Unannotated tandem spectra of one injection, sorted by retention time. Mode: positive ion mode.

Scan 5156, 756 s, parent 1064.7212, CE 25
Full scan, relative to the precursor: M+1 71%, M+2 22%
# 30-100%
996.7324
# 0-10%
1018.7042 816.6595

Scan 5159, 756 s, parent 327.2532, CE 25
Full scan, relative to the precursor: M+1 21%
# 30-100%
327.2516 192.0217 127.1114 125.0000 109.1015 95.0865 89.0601 81.0701

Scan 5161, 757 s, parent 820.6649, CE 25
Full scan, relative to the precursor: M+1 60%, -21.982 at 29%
# 30-100%
820.6646
# 0-10%
791.7839 184.0739 125.9461

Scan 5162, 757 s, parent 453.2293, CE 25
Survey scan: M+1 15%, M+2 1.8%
# 30-100%
102.1283
# 0-10%
434.7919 180.9154

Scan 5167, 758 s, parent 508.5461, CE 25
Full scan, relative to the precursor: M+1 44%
# 30-100%
508.5455
# 0-10%
340.0981 292.2994 232.7735 112.1307

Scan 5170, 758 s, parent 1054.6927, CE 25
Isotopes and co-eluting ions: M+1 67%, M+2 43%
# 30-100%
996.7321
# 0-10%
580.5626 580.4797

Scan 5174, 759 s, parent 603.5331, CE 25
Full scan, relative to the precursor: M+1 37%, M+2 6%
# 30-100%
603.5326
# 0-10%
447.2737 427.6875 332.0299 191.8143 145.0072 91.0358

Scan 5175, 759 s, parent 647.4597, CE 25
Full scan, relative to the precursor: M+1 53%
# 30-100%
647.4569
# 10-30%
441.2926
# 0-10%
591.3955 413.4322 385.2278 347.1775 341.3594 291.1154 288.0036 189.1645 185.0103 147.1170 146.1815 79.9227

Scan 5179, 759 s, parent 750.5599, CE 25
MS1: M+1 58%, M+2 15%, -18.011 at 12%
# 30-100%
88.1127
# 10-30%
709.3749
# 0-10%
285.1239 99.9663

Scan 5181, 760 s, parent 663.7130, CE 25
# 30-100%
663.7125 607.3915 551.3297 495.2659
# 10-30%
522.5977 439.2040 142.1228
# 0-10%
619.6097 580.4671 496.2653 495.1930 386.8387 383.1412 99.0923

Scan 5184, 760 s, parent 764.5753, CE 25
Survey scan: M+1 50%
# 30-100%
102.1283

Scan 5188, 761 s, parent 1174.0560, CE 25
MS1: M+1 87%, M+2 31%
# 30-100%
619.5282 577.5153
# 0-10%
904.1878 445.0792 254.7725

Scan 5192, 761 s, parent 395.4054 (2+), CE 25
# 30-100%
395.4050 387.3938 386.8926
# 10-30%
580.4527 97.4824
# 0-10%
732.7535 431.6026 341.9445 281.5516 236.8759 142.6760 84.6680

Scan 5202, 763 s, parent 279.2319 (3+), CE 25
# 30-100%
279.2312 149.0236 80.9486
# 10-30%
261.2216 243.2108 135.1165 123.1174 121.1019 97.4864 97.4807 95.0862 90.9775 81.0706
# 0-10%
83.0863

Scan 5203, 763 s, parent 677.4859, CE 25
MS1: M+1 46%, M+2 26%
# 30-100%
80.9486
# 10-30%
619.5251
# 0-10%
580.4872 550.7279 517.6920 299.9559 180.8672 130.0130 76.9324

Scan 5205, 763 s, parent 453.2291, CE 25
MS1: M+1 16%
# 30-100%
102.1283
# 0-10%
435.3326 431.6915 241.7597 229.9603 157.9650 124.9626 116.9551 115.9614

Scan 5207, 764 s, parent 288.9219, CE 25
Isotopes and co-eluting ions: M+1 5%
# 30-100%
220.9345 90.9773
# 0-10%
150.3688 108.4051 97.4839

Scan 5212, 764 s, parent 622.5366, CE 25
# 30-100%
622.5374
# 0-10%
178.0734 155.8100

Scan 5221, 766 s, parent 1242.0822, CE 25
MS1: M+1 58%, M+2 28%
# 30-100%
645.5430 619.5258
# 0-10%
1220.0599 1188.1766 922.6087 825.2200 156.9834 119.9061

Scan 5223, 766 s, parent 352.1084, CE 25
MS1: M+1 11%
# 30-100%
102.1282
# 0-10%
107.9805 107.0690

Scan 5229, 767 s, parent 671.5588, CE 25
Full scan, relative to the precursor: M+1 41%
# 30-100%
671.5569
# 0-10%
522.4469 367.3200 361.2725 303.3565

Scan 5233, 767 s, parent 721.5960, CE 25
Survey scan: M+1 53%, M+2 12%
# 30-100%
721.5945
# 0-10%
709.8311 411.2224 324.8850 231.7693 184.0739 115.8545

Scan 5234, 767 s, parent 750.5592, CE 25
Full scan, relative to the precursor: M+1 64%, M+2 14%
# 30-100%
88.1128
# 10-30%
709.3774
# 0-10%
534.0856 518.3492 384.3637 185.0766 184.0734 178.9146 125.1073

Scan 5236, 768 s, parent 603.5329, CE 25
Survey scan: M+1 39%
# 30-100%
603.5334
# 10-30%
580.5474 580.4542
# 0-10%
418.2055 330.8059 95.0609 81.9284

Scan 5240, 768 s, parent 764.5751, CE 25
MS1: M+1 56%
# 30-100%
102.1283

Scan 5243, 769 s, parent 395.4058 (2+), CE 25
# 30-100%
395.4056 386.8920
# 10-30%
387.3931 97.4818
# 0-10%
732.7508 515.2269 358.3611 337.8510 217.9388 213.0796 155.4219

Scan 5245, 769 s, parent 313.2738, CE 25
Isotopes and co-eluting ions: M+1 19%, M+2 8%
# 30-100%
313.2712 185.1379 123.1171 95.0859 81.0705 80.9482 77.0440

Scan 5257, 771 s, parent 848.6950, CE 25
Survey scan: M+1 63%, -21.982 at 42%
# 30-100%
848.6965 184.0736
# 0-10%
827.0634 603.5170 255.1685 202.8228 91.0554

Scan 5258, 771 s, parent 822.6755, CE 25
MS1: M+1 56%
# 30-100%
822.6786 184.0734
# 0-10%
674.6404 674.5281 580.5120 580.4260 382.1142 357.6870 86.0969

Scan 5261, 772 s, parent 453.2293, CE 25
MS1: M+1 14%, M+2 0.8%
# 30-100%
102.1283
# 0-10%
338.8986 260.9367 239.2991 233.7311 231.7350 187.1738

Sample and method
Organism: Homo sapiens
Mass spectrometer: Thermo Q Exactive Orbitrap
This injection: blank or medium control
Genotype: control shRNA (shNC)
Method: positive ion mode
Strain: RCC4
Extract: methanol-chloroform lipid extraction
Medium: DMEM with 10% fetal bovine serum
Material: renal cancer cells
Project: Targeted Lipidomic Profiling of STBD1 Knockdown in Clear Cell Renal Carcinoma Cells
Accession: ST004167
